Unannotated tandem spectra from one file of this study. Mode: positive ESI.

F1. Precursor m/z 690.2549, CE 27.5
    690.254/56
    334.107/100
    319.084/51
    318.076/11
    304.060/8
    290.081/9

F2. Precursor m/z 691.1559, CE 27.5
    691.150/92
    673.145/37
    658.122/100
    641.120/15
    640.110/8
    335.110/4
    334.107/18
    320.088/7
    319.083/12

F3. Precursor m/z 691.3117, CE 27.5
    691.312/100
    631.292/42
    593.278/11
    533.255/20
    505.224/2
    487.250/2
    473.232/4
    461.234/15
    460.225/12
    459.218/5
    433.240/5

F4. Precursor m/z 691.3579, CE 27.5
    418.092/85
    400.081/84
    329.069/6
    274.274/100
    256.263/4
    106.087/4
    88.076/4

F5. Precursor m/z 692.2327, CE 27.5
    692.234/16
    336.123/35
    334.108/8
    321.099/10
    320.092/100
    319.084/5
    292.097/6

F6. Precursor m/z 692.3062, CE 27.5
    692.310/100
    674.307/3
    528.184/7
    504.205/3
    486.191/50
    486.126/3
    458.197/19
    442.202/20
    391.102/2
    388.117/4
    376.118/3
    374.102/3
    366.098/10
    336.122/11
    321.096/3
    320.092/10
    99.045/2

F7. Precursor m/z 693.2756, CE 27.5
    334.108/7
    325.090/12
    324.086/12
    297.095/6
    296.092/5
    223.096/6
    221.080/5
    211.095/5
    207.102/7
    207.065/100
    195.102/13
    192.078/9
    181.086/17
    179.070/4
    175.039/76
    147.044/28
    119.049/23
    91.055/10

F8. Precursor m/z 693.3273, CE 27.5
    693.329/100
    633.307/30
    615.295/3
    609.273/22
    593.281/8
    559.242/3
    533.254/12
    531.237/3
    505.228/3
    503.246/7
    487.254/7
    485.237/3
    473.232/8
    461.235/11
    460.227/10
    459.218/4
    447.221/3
    435.258/3

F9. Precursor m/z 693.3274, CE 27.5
    693.328/100
    633.306/28
    605.310/5
    593.279/5
    592.273/2
    535.270/5
    533.255/19
    519.237/2
    517.260/5
    505.222/2
    492.253/2
    487.249/4
    474.238/2
    473.236/5
    461.234/13
    460.222/11
    459.217/12
    447.218/6

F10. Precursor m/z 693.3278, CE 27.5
    693.328/100
    675.312/35
    615.298/45
    503.242/7
    485.232/11
    473.233/14
    423.764/7
    263.230/7
    196.169/9
    68.037/5

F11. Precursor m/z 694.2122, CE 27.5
    662.187/100
    603.175/5
    602.168/4
    470.125/4
    469.114/5
    364.081/19
    336.086/10
    190.050/16

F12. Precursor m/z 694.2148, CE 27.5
    336.122/32
    335.110/13
    334.107/21
    322.071/100
    321.092/5
    320.088/11
    319.083/12
    294.076/16

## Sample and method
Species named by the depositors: Coptis chinensis
Instrument: Q Exactive
Project: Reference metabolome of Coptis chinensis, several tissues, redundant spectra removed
